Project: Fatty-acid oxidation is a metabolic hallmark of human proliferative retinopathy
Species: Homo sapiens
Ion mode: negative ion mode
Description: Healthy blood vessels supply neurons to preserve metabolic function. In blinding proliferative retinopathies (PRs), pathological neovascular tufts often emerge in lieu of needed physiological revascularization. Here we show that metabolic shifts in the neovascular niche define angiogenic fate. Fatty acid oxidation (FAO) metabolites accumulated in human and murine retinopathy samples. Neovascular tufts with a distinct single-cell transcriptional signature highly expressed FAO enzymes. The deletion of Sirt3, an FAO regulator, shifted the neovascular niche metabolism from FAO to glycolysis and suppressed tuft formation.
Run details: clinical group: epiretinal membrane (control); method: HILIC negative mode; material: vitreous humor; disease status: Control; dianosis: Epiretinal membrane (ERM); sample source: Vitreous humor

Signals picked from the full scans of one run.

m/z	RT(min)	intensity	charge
617.350	6.19	1.6e5	-
119.017	6.20	8.0e5	-
76.970	6.20	1.7e6	-
116.929	6.21	5.3e5	-
212.065	6.21	3.4e5	-
141.012	6.21	2.5e5	-
239.017	6.23	3.2e5	-
306.077	6.23	3.1e5	-
87.009	6.23	1.3e6	-
172.950	6.24	1.8e5	-
108.996	6.25	1.4e6	-
87.009	6.27	1.3e6	-
99.006	6.27	1.3e6	-
141.012	6.30	2.2e5	-
141.021	6.31	5.9e5	-
116.929	6.31	5.5e5	-
141.024	6.31	2.2e5	-
212.086	6.32	3.5e5	-
127.001	6.33	1.5e6	-
108.996	6.33	1.3e6	-
99.006	6.34	1.2e6	1
127.001	6.36	1.6e6	-
175.036	6.37	3.0e5	-
141.011	6.37	2.6e5	1
172.950	6.37	2.0e5	-
87.009	6.38	9.9e5	-
99.006	6.40	1.1e6	-
132.996	6.40	3.2e5	-
99.007	6.41	1.1e6	-
175.036	6.41	2.7e5	-
141.012	6.41	2.2e5	-
172.950	6.41	2.0e5	-
142.999	6.41	1.4e5	-
127.001	6.42	1.4e6	-
116.929	6.42	5.4e5	-
141.023	6.43	2.4e5	-
175.054	6.44	1.4e5	-
141.025	6.44	1.3e5	-
175.037	6.45	2.3e5	-
511.275	6.46	1.4e5	-
127.001	6.47	1.4e6	-
213.075	6.49	2.1e5	-
172.950	6.51	2.2e5	-
141.012	6.51	2.1e5	-
116.929	6.52	5.7e5	-
76.970	6.53	1.5e6	-
142.999	6.55	1.7e5	-
99.006	6.56	9.4e5	-
127.001	6.57	1.3e6	-
141.020	6.57	4.2e5	-
105.019	6.59	1.0e6	-
450.323	6.59	1.4e5	-
213.075	6.59	2.1e5	-
116.929	6.61	5.6e5	-
76.970	6.62	1.6e6	-
142.020	6.62	1.2e6	-
115.004	6.63	1.6e5	-
214.079	6.63	1.5e5	-
172.951	6.63	2.1e5	-
141.011	6.63	1.8e5	-
127.001	6.64	1.3e6	-
116.929	6.64	5.9e5	-
141.012	6.65	1.6e5	-
127.001	6.66	1.2e6	-
213.075	6.67	2.2e5	-
76.970	6.67	1.7e6	-
115.004	6.68	1.6e5	-
108.996	6.69	1.2e6	-
175.037	6.70	2.1e5	-
76.970	6.72	1.6e6	-
105.019	6.73	9.3e5	-
115.004	6.76	2.1e5	-
127.001	6.77	1.2e6	-
156.944	6.77	3.4e5	-
172.950	6.77	2.2e5	-
141.012	6.78	1.8e5	-
132.996	6.79	3.2e5	-
175.037	6.79	2.5e5	-
115.004	6.85	2.2e5	-
487.284	6.86	1.5e5	-
127.001	6.87	1.0e6	-
116.929	6.88	4.8e5	-
71.014	6.88	1.4e5	-
108.996	6.90	1.3e6	-
127.001	6.93	1.1e6	-
212.065	6.93	3.5e5	-
172.951	6.93	2.5e5	-
141.011	6.93	1.7e5	-
175.036	6.94	2.5e5	-
141.023	6.94	1.3e5	-
127.002	6.95	9.4e5	-
76.970	6.95	1.7e6	-
486.316	6.96	2.5e5	-
497.313	6.96	2.1e5	-
212.086	6.97	3.3e5	-
141.023	6.98	1.5e5	-
175.036	6.99	2.4e5	-
99.006	7.00	7.1e5	-
95.980	7.00	4.5e5	-
108.996	7.01	1.1e6	-
141.011	7.01	1.4e5	-
172.952	7.01	2.1e5	-
127.001	7.01	9.3e5	-
201.077	7.03	1.3e5	-
99.006	7.04	7.7e5	-
127.001	7.05	1.0e6	-
212.065	7.06	2.8e5	-
188.057	7.07	2.2e5	-
205.072	7.08	3.1e5	-
89.024	7.08	1.8e6	-
189.077	7.09	1.4e5	-
187.061	7.11	2.0e5	-
89.024	7.12	1.8e6	-
115.004	7.15	1.0e6	-
130.051	7.15	2.5e5	-
141.023	7.16	1.6e5	-
173.082	7.16	2.7e5	-
173.046	7.17	2.9e5	-
145.051	7.19	6.8e5	-
131.035	7.19	6.3e5	-
187.098	7.19	4.8e5	1
159.066	7.19	4.1e5	-
99.045	7.19	1.8e5	-
115.004	7.19	1.1e6	-
243.160	7.19	1.4e5	-
108.996	7.19	1.1e6	-
87.045	7.19	1.6e5	-
145.051	7.21	7.7e5	1
212.067	7.21	2.8e5	-
175.037	7.21	2.4e5	-
142.020	7.21	8.6e5	-
191.056	7.21	2.4e5	-
141.024	7.21	1.4e5	-
115.004	7.22	1.2e6	-
214.079	7.22	1.6e5	-
175.061	7.22	2.3e5	-
172.950	7.22	2.4e5	-
145.051	7.24	6.5e5	-
141.020	7.25	3.3e5	-
152.986	7.26	1.6e5	-
87.045	7.27	4.0e5	-
89.024	7.28	1.6e6	-
129.019	7.29	1.8e5	-
73.029	7.29	7.6e5	-
175.036	7.29	2.4e5	-
172.952	7.29	2.4e5	-
89.024	7.30	1.7e6	-
95.980	7.31	4.2e5	-
73.029	7.31	1.3e6	-
99.008	7.32	6.6e5	-
212.065	7.32	3.3e5	-
172.950	7.32	2.8e5	-
175.036	7.32	2.3e5	-
141.011	7.32	1.4e5	-
73.029	7.33	1.5e6	-
133.014	7.33	6.6e5	-
172.951	7.33	2.6e5	-
99.009	7.34	6.3e5	-
450.323	7.35	1.4e5	-
119.024	7.35	1.3e5	-
442.271	7.36	1.5e5	-
71.014	7.36	4.4e5	-
212.089	7.37	1.4e5	-
89.024	7.38	1.7e6	-
213.075	7.38	2.1e5	-
163.025	7.40	1.6e5	-
157.012	7.41	1.5e5	-
134.018	7.42	2.6e5	-
175.036	7.42	2.6e5	-
135.030	7.42	9.5e5	-
212.065	7.43	3.1e5	-
172.950	7.43	2.8e5	-
112.040	7.44	2.2e5	-
115.004	7.46	1.4e6	-
119.017	7.46	6.4e5	-
99.045	7.46	2.6e5	-
115.040	7.47	3.1e5	-
175.037	7.47	1.9e5	-
540.318	7.48	1.4e5	-
213.075	7.48	2.2e5	-
175.036	7.49	2.2e5	-
357.062	7.50	2.2e5	-
173.082	7.52	2.3e5	-
108.996	7.52	1.3e6	-
141.020	7.52	2.4e5	-
103.004	7.53	9.8e5	-
172.951	7.53	2.6e5	-
89.024	7.54	1.7e6	-
129.019	7.54	3.1e5	-
142.020	7.56	7.0e5	-
89.024	7.58	1.6e6	-
73.029	7.61	5.3e5	-
89.024	7.61	1.6e6	-
87.045	7.61	7.8e5	1
127.001	7.61	7.0e5	-
131.035	7.61	4.9e5	-
119.035	7.61	1.3e5	-
105.019	7.62	1.0e6	-
142.020	7.62	7.4e5	-
168.981	7.62	1.5e5	-
172.952	7.63	2.7e5	-
175.036	7.63	2.3e5	-
95.980	7.63	4.7e5	-
103.004	7.64	1.4e6	-
132.996	7.65	3.0e5	-
89.024	7.66	1.7e6	-
115.004	7.67	1.4e6	-
117.019	7.67	8.6e5	-
172.950	7.67	2.8e5	-
141.020	7.67	2.5e5	-
138.971	7.67	3.7e5	-
129.019	7.68	5.6e5	-
165.041	7.69	6.8e5	-
172.951	7.69	2.7e5	-
129.019	7.70	6.9e5	-
209.030	7.71	4.5e5	-
213.075	7.71	2.2e5	-
205.072	7.71	2.2e5	-
89.024	7.71	1.5e6	-
156.991	7.71	6.1e5	-
85.029	7.71	3.2e5	-
175.035	7.71	2.2e5	-
154.966	7.74	1.8e5	-
203.023	7.76	1.5e5	-
89.024	7.76	1.6e6	-
117.019	7.78	6.9e5	-
155.947	7.78	6.4e5	-
482.102	7.79	4.5e5	1
172.951	7.80	2.8e5	-
141.022	7.80	1.6e5	-
175.035	7.81	2.3e5	-
89.024	7.82	1.4e6	-
212.065	7.82	3.2e5	-
172.951	7.82	3.1e5	-
108.996	7.83	1.1e6	-
155.947	7.83	6.6e5	-
95.980	7.83	5.2e5	-
156.944	7.83	4.6e5	-
246.940	7.83	3.4e5	-
89.024	7.87	1.5e6	-
117.019	7.87	7.5e5	1
127.077	7.87	3.9e5	-
155.947	7.88	6.9e5	-
143.035	7.88	2.5e5	-
99.045	7.88	1.5e5	-
88.988	7.89	8.7e5	-
155.947	7.89	6.5e5	-
98.956	7.89	3.4e5	-
178.963	7.90	1.3e5	-
127.001	7.90	5.7e5	-
88.988	7.91	1.3e6	-
172.951	7.91	3.3e5	-
155.947	7.94	6.6e5	-
95.980	7.94	5.3e5	-
108.996	7.95	1.1e6	-
145.322	7.95	1.4e5	-
155.947	7.96	7.2e5	-
136.991	7.96	3.4e5	-
89.024	7.97	1.5e6	-
119.017	7.97	6.9e5	-
313.042	7.98	3.0e5	-
175.036	7.99	2.4e5	-
254.020	7.99	1.9e5	-
89.024	8.00	1.5e6	-
175.035	8.00	2.2e5	-
155.947	8.03	7.2e5	-
345.014	8.03	1.8e5	-
173.961	8.04	1.5e5	-
214.079	8.05	1.4e5	-
127.001	8.07	5.8e5	-
156.001	8.07	2.0e5	-
117.019	8.07	5.9e5	1
172.950	8.08	3.4e5	-
212.065	8.08	3.3e5	-
175.036	8.08	2.3e5	-
175.037	8.09	2.0e5	-
105.019	8.12	9.0e5	1
213.075	8.12	2.3e5	-
115.004	8.12	6.0e5	-
174.993	8.17	2.1e5	-
155.947	8.17	7.7e5	-
172.951	8.19	3.2e5	-
89.024	8.20	1.5e6	-
121.030	8.20	4.0e5	-
133.014	8.20	1.5e5	-
105.019	8.21	8.3e5	-
172.952	8.21	2.9e5	-
127.001	8.22	5.3e5	-
136.991	8.22	3.3e5	-
156.001	8.24	1.6e5	-
108.996	8.24	9.7e5	-
155.947	8.24	7.0e5	-
138.020	8.25	2.3e5	-
370.869	8.25	1.8e5	-
175.036	8.26	2.1e5	-
115.004	8.27	6.4e5	-
142.020	8.27	5.2e5	-
127.001	8.27	5.2e5	-
155.947	8.28	7.7e5	-
117.019	8.28	5.7e5	-
175.036	8.28	2.0e5	-
294.889	8.28	1.5e5	-
105.019	8.28	8.1e5	-
89.024	8.32	1.4e6	-
156.944	8.33	5.5e5	-
172.951	8.33	3.1e5	-
386.034	8.33	2.8e5	-
212.065	8.33	2.8e5	-
175.037	8.34	1.7e5	-
312.987	8.34	1.7e5	-
175.036	8.34	2.0e5	-
172.951	8.35	3.3e5	-
212.065	8.35	3.0e5	-
89.024	8.35	1.5e6	-
136.991	8.35	3.6e5	-
240.871	8.36	1.8e5	-
213.075	8.37	2.0e5	-
238.870	8.37	1.5e5	-
237.871	8.37	1.3e5	-
234.929	8.38	1.5e5	-
173.961	8.38	1.4e5	-
89.024	8.38	1.4e6	-
155.947	8.38	7.8e5	-
172.952	8.39	3.4e5	-
212.067	8.39	2.6e5	-
202.026	8.39	1.4e5	-
172.950	8.40	3.4e5	-
179.035	8.40	6.9e5	1
112.937	8.41	4.0e5	-
135.045	8.42	2.9e5	-
324.042	8.44	1.7e5	-
112.937	8.45	1.1e6	-
306.067	8.45	1.0e6	-
95.980	8.45	6.0e5	-
338.049	8.45	2.1e5	-
554.125	8.45	1.7e5	-
116.929	8.46	4.4e5	-
112.937	8.46	1.0e6	-
633.129	8.46	6.6e5	1
108.996	8.46	1.1e6	-
105.019	8.46	8.6e5	-
272.089	8.46	5.1e5	-
304.061	8.46	2.3e5	-
306.568	8.47	2.4e5	-
327.063	8.47	1.9e5	-
316.060	8.48	8.2e5	2
306.077	8.48	2.9e5	-
614.147	8.48	1.9e5	-
175.037	8.48	1.4e5	-
89.024	8.48	1.3e6	-
77.970	8.49	2.0e5	-
96.977	8.49	3.6e5	-
89.024	8.50	1.4e6	1
214.079	8.54	1.4e5	-
95.980	8.54	5.6e5	-
89.024	8.55	1.4e6	-
138.020	8.55	1.9e5	-
105.019	8.55	8.2e5	-
98.974	8.56	1.5e5	-
88.988	8.56	5.7e5	-
98.974	8.57	2.2e5	-
95.980	8.58	5.7e5	-
178.973	8.59	9.5e5	-
175.947	8.59	5.9e5	-
176.951	8.59	2.5e5	-
294.881	8.59	2.4e5	-
369.008	8.59	2.2e5	-
505.258	8.59	1.4e5	-
88.988	8.60	1.2e6	-
216.928	8.60	5.3e5	-
145.014	8.60	4.5e5	-
101.024	8.60	3.3e5	-
286.912	8.60	2.7e5	-
313.891	8.60	2.0e5	-
228.370	8.60	1.8e5	-
310.036	8.60	1.3e5	-
254.913	8.60	1.6e5	-
176.936	8.60	1.4e6	-
312.891	8.60	1.1e6	-
291.031	8.60	8.0e5	1
330.902	8.60	5.2e5	-
176.944	8.60	4.5e5	-
210.932	8.60	3.0e5	-
390.869	8.60	2.5e5	-
253.924	8.60	2.2e5	1
372.858	8.60	1.8e5	-
531.273	8.60	1.6e5	-
236.911	8.60	1.6e5	-
419.089	8.60	1.5e5	-
243.368	8.60	1.4e5	-
208.935	8.61	7.3e5	-
191.020	8.61	2.7e5	-
235.913	8.61	2.7e5	-
254.921	8.61	1.8e5	-
247.041	8.61	5.5e5	-
410.084	8.61	3.8e5	2
195.906	8.61	2.7e5	-
365.556	8.61	2.1e5	-
198.918	8.61	1.8e5	-
305.047	8.61	1.8e5	-
